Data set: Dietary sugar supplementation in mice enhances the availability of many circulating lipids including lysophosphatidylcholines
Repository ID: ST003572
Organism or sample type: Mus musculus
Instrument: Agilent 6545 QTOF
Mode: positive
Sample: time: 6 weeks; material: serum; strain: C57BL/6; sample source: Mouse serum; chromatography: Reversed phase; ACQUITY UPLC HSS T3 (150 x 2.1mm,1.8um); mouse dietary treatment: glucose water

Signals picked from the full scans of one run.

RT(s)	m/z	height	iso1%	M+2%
1222	1079.9	9.5e2	85	-
1222	551.4	3.9e2	-	-
1222	242.9	3.8e2	-	-
1223	771.6	3.8e2	-	-
1223	689.6	3.8e2	-	-
1223	640.6	3.6e2	-	-
1223	221.1	3.1e2	-	-
1223	216.9	3.9e2	-	-
1224	769.6	5.4e2	70	-
1224	850.7	4.2e2	-	-
1225	656.6	5.5e2	-	-
1225	662.6	4.1e2	-	-
1225	838.7	3.1e2	-	-
1226	760.6	4.2e2	-	-
1227	815.7	1.2e3	-	-
1227	680.7	1.4e3	-	-
1227	593.6	1.1e3	48	-
1228	615.6	1.1e3	46	-
1228	694.7	7.7e2	61	-
1228	816.7	5.5e2	-	-
1229	681.7	8.8e2	-	-
1229	242.9	3.6e2	-	-
1229	283.3	8.5e2	-	-
1229	837.7	5.6e2	-	-
1229	677.5	5.2e2	-	-
1229	617.5	4.1e2	-	-
1232	876.8	5.6e2	66	-
1232	704.5	4.5e2	-	-
1232	624.5	4.1e2	-	-
1232	716.4	3.3e2	-	-
1233	220.9	5.3e2	-	-
1235	687.5	4.4e2	-	-
1235	671.5	1.9e3	40	-
1236	666.6	7.0e2	61	-
1236	473.4	4.1e2	-	-
1236	936.6	3.0e2	-	-
1238	902.7	4.0e2	-	-
1238	619.5	1.4e3	48	-
1238	794.7	4.8e2	-	-
1238	658.6	4.7e2	-	-
1238	635.5	4.0e2	-	-
1238	579.5	3.7e2	-	-
1239	614.6	5.3e2	-	-
1239	899.8	4.3e2	-	-
1239	892.5	4.0e2	-	-
1239	579.5	3.2e2	-	-
1239	850.7	4.3e2	-	-
1240	593.5	4.8e2	-	-
1241	802.6	1.0e3	50	-
1241	824.6	5.3e2	80	-
1243	640.6	3.9e2	-	-
1244	645.5	8.8e2	47	-
1245	725.5	3.8e2	-	-
1245	760.2	1.5e3	54	28
1246	288.9	4.0e2	-	-
1246	785.2	3.1e2	-	-
1247	284.3	3.7e2	-	-
1248	936.6	3.1e2	-	-
1249	749.8	1.7e3	58	20
1249	686.6	8.5e2	51	-
1249	1319.2	4.8e2	-	-
1249	654.6	6.0e2	-	-
1249	220.9	4.3e2	-	-
1250	692.7	4.9e2	-	-
1250	484.4	4.2e2	-	-
1251	792.7	6.2e2	75	-
1251	676.6	5.2e2	-	-
1251	743.6	4.3e2	-	-
1251	727.6	1.3e3	61	-
1251	709.7	1.2e3	60	-
1251	723.7	5.7e2	-	-
1251	722.6	4.4e2	-	-
1252	622.6	2.0e3	45	-
1252	892.5	4.3e2	-	-
1252	604.6	1.1e3	36	-
1252	768.7	8.6e2	-	-
1253	723.7	6.2e2	56	-
1253	782.7	3.8e2	-	-
1253	729.6	3.8e2	-	-
1254	369.4	9.1e2	35	-
1254	698.6	8.1e2	-	-
1254	338.3	6.7e2	-	-
1254	936.6	3.5e2	-	-
1256	945.8	4.5e2	-	-
1257	703.6	1.3e3	64	-
1257	624.6	4.7e2	-	-
1257	663.6	3.1e2	-	-
1257	769.7	5.4e2	-	-
1257	629.5	3.7e2	-	-
1257	748.5	3.3e2	-	-
1258	699.6	4.7e2	-	-
1259	512.5	3.8e2	-	-
1259	284.3	3.7e2	-	-
1259	663.5	3.2e2	-	-
1259	440.4	3.1e2	-	-
1260	576.5	7.3e2	40	-
1260	665.5	3.6e2	-	-
1261	597.5	4.5e2	-	-
1262	716.4	3.3e2	-	-
1262	706.5	5.3e2	-	-
1262	723.5	3.7e2	-	-
1264	752.6	8.2e2	-	-
1264	672.5	3.6e2	-	-
1265	848.7	3.1e2	-	-
1266	672.6	5.2e2	59	-
1266	650.6	4.8e2	-	-
1266	753.6	4.0e2	-	-
1266	820.6	3.2e2	-	-
1267	722.5	6.0e2	-	-
1267	705.5	1.0e3	-	-
1267	288.9	3.7e2	-	-
1268	727.5	1.1e3	-	-
1269	646.6	3.2e2	-	-
1269	820.6	3.8e2	-	-
1270	766.6	4.1e2	-	-
1270	283.3	8.9e2	-	-
1272	716.4	4.3e2	-	-
1273	744.6	8.2e2	-	-
1273	743.5	3.7e2	-	-
1273	792.7	8.0e2	77	-
1273	722.6	5.0e2	61	-
1273	668.7	3.9e2	-	-
1273	806.7	3.3e2	-	-
1274	749.5	1.3e3	-	-
1274	690.6	4.7e2	-	-
1274	723.7	7.2e2	-	-
1274	429.4	3.6e2	-	-
1275	745.6	4.5e2	-	-
1276	636.6	2.0e3	45	-
1276	723.7	1.1e3	-	-
1276	618.6	9.0e2	50	-
1276	737.7	5.1e2	-	-
1277	820.6	6.5e2	-	-
1278	723.7	9.6e2	65	-
1279	698.6	9.2e2	-	-
1279	283.3	6.8e2	-	-
1279	369.4	1.6e3	35	-
1279	780.7	1.4e3	58	-
1279	821.6	4.8e2	-	-
1280	696.6	5.5e2	-	-
1280	311.2	5.5e2	-	-
1280	716.4	4.0e2	-	-
1280	663.5	3.6e2	-	-
1280	293.2	1.0e3	-	-
1280	699.6	4.3e2	-	-
1281	768.7	1.9e3	37	-
1281	767.7	1.9e3	-	-
1281	820.6	6.9e2	-	-
1282	725.5	4.2e2	-	-
1282	217.0	3.9e2	-	-
1283	429.4	4.8e2	-	-
1284	440.4	3.2e2	-	-
1284	220.9	3.1e2	-	-
1285	820.6	5.4e2	-	-
1286	529.5	1.0e3	51	-
1286	647.6	1.2e3	46	-
1287	641.5	8.7e2	36	-
1287	288.9	4.0e2	-	-
1287	642.5	3.9e2	-	-
1289	440.4	4.0e2	-	-
1290	484.4	5.0e2	-	-
1290	284.3	4.0e2	-	-
1291	672.5	3.5e2	-	-
1291	638.6	3.4e2	-	-
1292	660.6	4.2e2	-	-
1293	671.5	8.4e2	53	-
1294	631.6	4.5e2	-	-
1295	709.6	6.4e2	-	-
1298	710.6	3.5e2	-	-
1298	688.6	5.6e2	-	-
1299	632.6	1.5e3	52	-
1299	751.8	9.4e2	72	-
1300	936.6	3.7e2	-	-
1300	790.7	3.3e2	-	-
1301	734.6	5.5e2	-	-
1302	725.5	3.2e2	-	-
1303	993.7	6.4e2	63	-
1303	988.7	4.5e2	66	-
1304	383.3	1.1e3	-	-
1304	283.3	8.4e2	-	-
1305	766.7	1.4e3	-	-
1305	781.7	4.9e2	-	-
1306	696.6	8.1e2	44	-
1307	701.5	1.2e3	58	-
1307	780.7	6.7e2	-	-
1307	766.7	2.0e3	50	-
1307	868.7	3.9e2	-	-
1308	792.6	3.4e2	-	-
1310	734.6	6.4e2	72	-
1310	367.3	4.4e2	-	-
1311	216.9	5.0e2	-	-
1312	783.6	6.7e2	-	-
1312	748.7	3.9e2	-	-
1312	800.7	3.9e2	-	-
1312	685.6	3.1e2	-	-
1313	695.6	6.0e2	-	-
1313	686.6	3.3e2	-	-
1313	284.3	3.1e2	-	-
1313	784.6	5.7e2	-	-
1314	736.6	1.5e3	31	-
1314	707.5	3.9e2	-	-
1314	752.6	3.3e2	-	-
1314	772.7	5.2e2	-	-
1314	220.9	3.6e2	-	-
1316	1019.7	1.3e3	58	-
1316	1014.8	1.1e3	83	25
1316	1035.7	4.8e2	-	-
1317	964.7	6.3e2	68	-
1317	969.7	5.9e2	73	-
1320	686.6	4.9e2	-	-
1321	919.7	6.1e2	80	-
1321	914.7	6.5e2	78	-
1322	672.6	6.6e2	-	-
1322	669.5	4.0e2	-	-
1323	288.9	3.6e2	-	-
1323	933.3	1.5e3	89	-
1323	671.6	1.1e3	56	-
1323	440.4	4.1e2	-	-
1323	515.4	3.1e2	-	-
1324	727.5	6.2e2	-	-
1324	303.2	4.1e2	-	-
1324	369.4	2.0e3	25	-
1324	284.3	3.3e2	-	-
1325	776.7	1.0e3	70	-
1325	383.3	1.1e3	35	-
1325	1024.8	5.6e2	-	-
1326	968.8	3.6e2	-	-
1327	1010.8	1.5e3	83	-
1327	961.7	1.2e3	65	-
1327	748.7	3.5e2	-	-
1327	1024.8	5.3e2	94	-
1328	1040.8	1.5e3	59	24
1328	798.7	1.4e3	61	-
1328	1045.7	8.6e2	84	-
1328	812.7	5.8e2	80	-
1328	367.3	8.8e2	-	-
1328	1017.8	4.0e2	-	-
1328	748.5	3.5e2	-	-
1329	733.6	8.2e2	-	-
1329	990.8	2.0e3	63	26
1329	440.4	4.1e2	-	-
1330	995.7	1.5e3	66	26
1330	1016.8	3.9e2	-	-
1330	1060.8	3.8e2	89	-
1330	752.7	3.4e2	-	-
1330	697.6	3.1e2	-	-
1331	864.7	5.3e2	80	-
1331	702.6	3.6e2	-	-
1332	766.7	1.3e3	73	-
1332	696.6	5.2e2	-	-
1332	919.7	4.2e2	-	-
1332	659.6	3.4e2	-	-
1332	869.7	5.1e2	-	-
1332	780.7	4.9e2	63	-
1332	284.3	3.4e2	-	-
1333	701.6	6.2e2	-	-
1334	703.5	3.1e2	-	-
1335	659.6	4.2e2	-	-
1336	647.6	3.3e2	-	-
1336	752.7	8.7e2	56	-
1336	788.6	3.1e2	-	-
1337	515.4	4.6e2	-	-
1337	974.7	6.5e2	-	-
1337	623.5	3.2e2	-	-
1338	1051.9	1.2e3	-	-
1338	757.6	1.1e3	58	-
1338	1039.8	4.2e2	-	-
1338	1029.7	3.1e2	-	-
1339	795.6	1.4e3	70	19
1339	822.7	7.2e2	46	-
1339	1056.7	4.0e2	-	-
1339	1050.9	1.4e3	-	-
1339	839.7	9.6e2	-	-
1339	283.3	7.4e2	-	-
1339	1052.9	6.0e2	-	-
1339	995.8	3.2e2	-	-
1340	1042.8	3.9e2	93	-
1340	711.6	3.8e2	-	-
1340	733.6	3.6e2	-	-
1340	656.4	3.5e2	-	-
1340	798.7	6.1e2	-	-
1340	833.6	5.7e2	53	-
1340	799.7	5.5e2	-	-
1340	197.1	4.8e2	-	-
1340	440.4	3.8e2	-	-
1340	864.7	3.4e2	-	-
1341	1016.8	1.7e3	83	-
1341	1021.7	1.3e3	56	27
1341	987.8	7.6e2	44	-
1341	840.7	5.4e2	-	-
1341	709.6	1.5e3	54	-
1341	319.2	8.3e2	-	-
1341	937.7	4.6e2	-	-
1342	986.8	1.0e3	-	-
1343	890.7	1.1e3	76	-
1344	960.8	4.1e2	-	-
1345	938.7	3.9e2	-	-
1345	895.7	9.2e2	73	-
1346	748.5	3.7e2	-	-
1346	515.4	3.6e2	-	-
1346	672.4	3.1e2	-	-
1347	752.6	3.0e2	-	-
1348	1013.7	2.1e3	67	-
1348	766.6	5.1e2	-	-
1348	1082.7	3.5e2	-	-
1349	1019.8	1.0e3	87	-
1349	792.6	3.5e2	-	-
1350	663.6	1.8e3	-	-
1350	1076.9	1.8e3	71	-
1350	788.7	9.4e2	-	-
1350	277.2	7.8e2	-	-
1350	367.3	6.4e2	-	-
1350	980.3	1.3e3	91	-
1351	687.6	9.5e2	45	-
1351	707.6	4.2e2	-	-
1351	685.6	1.5e3	56	-
1351	369.4	1.5e3	37	-
1351	788.7	1.3e3	-	-
1351	982.3	1.3e3	57	-
1351	295.2	1.2e3	28	-
1351	664.6	8.5e2	-	-
1351	1007.3	7.9e2	85	-
1351	735.6	4.4e2	-	-
1351	840.7	4.0e2	-	-
1352	1027.9	1.4e3	-	-
1352	709.6	9.1e2	55	-
1352	1018.8	5.4e2	-	-
1352	736.7	3.4e2	-	-
1352	319.2	3.4e2	-	-
1353	893.7	1.5e3	-	-
1353	1032.7	4.2e2	-	-
1353	963.7	2.1e3	58	-
1353	1026.8	1.9e3	-	-
1353	1028.9	6.6e2	-	-
1353	338.3	5.5e2	-	-
1353	983.8	3.6e2	-	-
1354	227.0	3.2e2	-	-
1354	1005.7	3.6e2	-	-
1355	965.7	5.4e2	-	-
1355	529.5	3.3e2	-	-
1356	936.8	6.4e2	51	-
1356	872.7	4.9e2	-	-
1356	962.8	1.5e3	77	-
1356	913.7	4.7e2	-	-
1356	936.6	3.8e2	87	-
1357	871.7	9.0e2	-	-
1358	283.3	8.0e2	-	-
1358	895.7	4.4e2	-	-
1358	790.7	4.3e2	-	-
1358	937.8	4.3e2	-	-
1359	866.7	1.7e3	53	-
1359	996.8	1.1e3	-	-
1359	950.8	3.5e2	-	-
1360	1000.7	6.0e2	-	-
1360	1064.9	5.4e2	-	-
1360	383.3	5.3e2	-	-
1361	977.8	4.4e2	-	-
1361	1031.7	5.9e2	76	-
1362	1010.8	4.2e2	-	-
1363	284.3	4.1e2	-	-
1363	1009.8	4.0e2	-	-
1363	996.8	1.9e3	-	-
1363	1058.7	6.0e2	71	-
1363	1024.8	5.1e2	-	-
1364	1041.7	5.1e2	72	-
1364	1018.8	3.8e2	83	-
1364	956.8	4.8e2	82	-
1364	778.7	3.6e2	-	-
1365	752.7	6.6e2	-	-
1365	912.8	4.9e2	-	-
1365	776.7	4.7e2	-	-
1365	515.4	5.3e2	-	-
1365	991.8	5.1e2	71	-
1366	939.7	1.0e3	81	-
1366	733.6	4.5e2	-	-
1366	926.7	3.4e2	-	-
1367	1020.8	7.3e2	-	-
1367	766.7	7.1e2	59	-
1367	992.8	3.3e2	-	-
1367	893.7	1.8e3	-	-
1367	753.7	8.3e2	39	-
1367	748.5	4.1e2	-	-
1367	847.7	3.6e2	-	-
1368	801.7	4.5e2	-	-
1368	913.8	4.0e2	-	-
1368	764.7	3.4e2	-	-
1368	716.4	4.2e2	-	-
1368	1008.7	3.6e2	-	-
1369	752.7	1.4e3	-	-
1369	735.6	4.3e2	-	-
1369	478.4	3.5e2	-	-
1369	663.5	3.2e2	-	-
1369	985.8	3.0e2	-	-
1370	487.4	3.5e2	-	-
1370	792.6	3.0e2	-	-
1370	283.3	9.2e2	-	-
1370	800.7	7.7e2	-	-
1370	672.4	3.4e2	-	-
1370	880.7	3.3e2	-	-
1371	816.7	4.5e2	-	-
